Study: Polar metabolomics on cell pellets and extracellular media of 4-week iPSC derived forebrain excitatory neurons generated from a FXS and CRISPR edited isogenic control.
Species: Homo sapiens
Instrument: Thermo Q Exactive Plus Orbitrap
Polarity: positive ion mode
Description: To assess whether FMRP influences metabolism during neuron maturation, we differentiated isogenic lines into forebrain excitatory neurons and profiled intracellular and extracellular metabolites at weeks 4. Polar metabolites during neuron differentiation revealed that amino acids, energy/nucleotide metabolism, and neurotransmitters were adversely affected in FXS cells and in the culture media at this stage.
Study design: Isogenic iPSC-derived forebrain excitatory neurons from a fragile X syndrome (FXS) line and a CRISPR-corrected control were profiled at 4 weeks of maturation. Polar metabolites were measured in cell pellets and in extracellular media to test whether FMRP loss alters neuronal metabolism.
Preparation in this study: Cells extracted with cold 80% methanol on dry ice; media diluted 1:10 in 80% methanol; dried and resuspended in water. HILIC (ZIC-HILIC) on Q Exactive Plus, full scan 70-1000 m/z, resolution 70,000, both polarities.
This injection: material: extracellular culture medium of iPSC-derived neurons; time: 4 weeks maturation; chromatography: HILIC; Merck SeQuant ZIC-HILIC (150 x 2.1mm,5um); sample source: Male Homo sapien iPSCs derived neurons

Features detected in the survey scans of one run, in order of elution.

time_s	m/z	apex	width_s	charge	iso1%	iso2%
416	163.098	1.3e5	34	-	-	-
416	153.102	1.3e5	50	-	-	-
416	248.027	1.2e5	13	-	-	-
416	173.100	9.7e4	22	-	-	-
416	150.103	9.4e4	33	-	-	-
416	133.076	7.9e4	14	-	-	-
416	266.080	7.2e4	13	-	-	-
416	236.165	4.8e4	9	-	-	-
417	210.197	2.5e5	253	-	-	-
417	156.991	8.4e4	16	-	-	-
417	219.059	8.2e4	16	-	-	-
417	131.061	7.2e4	23	-	-	-
417	159.157	6.3e4	9	-	-	-
417	215.158	6.0e4	22	-	-	-
418	162.119	6.6e5	7	-	-	-
418	146.980	1.8e5	23	-	-	-
418	343.190	1.5e5	13	-	-	-
418	315.048	1.4e5	23	-	-	-
418	150.055	1.3e5	43	-	-	-
418	192.087	8.6e4	10	-	-	-
418	284.048	8.4e4	19	-	-	-
418	167.118	7.8e4	30	-	-	-
418	118.090	7.8e4	11	-	-	-
418	142.098	7.0e4	30	-	-	-
418	107.086	5.8e4	11	-	-	-
420	95.061	5.8e5	40	-	-	-
420	163.110	5.3e5	10	-	-	-
420	137.082	2.0e5	33	-	-	-
420	141.102	1.6e5	56	-	-	-
420	115.095	1.0e5	46	-	-	-
420	148.043	9.4e4	13	-	-	-
420	180.102	9.2e4	34	-	-	-
420	137.107	7.9e4	56	-	-	-
420	101.116	7.4e4	22	-	-	-
420	405.199	6.8e4	14	-	-	-
420	98.080	6.5e4	13	-	-	-
420	234.185	6.4e4	29	-	-	-
420	142.948	6.4e4	43	-	-	-
420	97.085	6.2e4	29	-	-	-
420	183.149	5.3e4	16	-	-	-
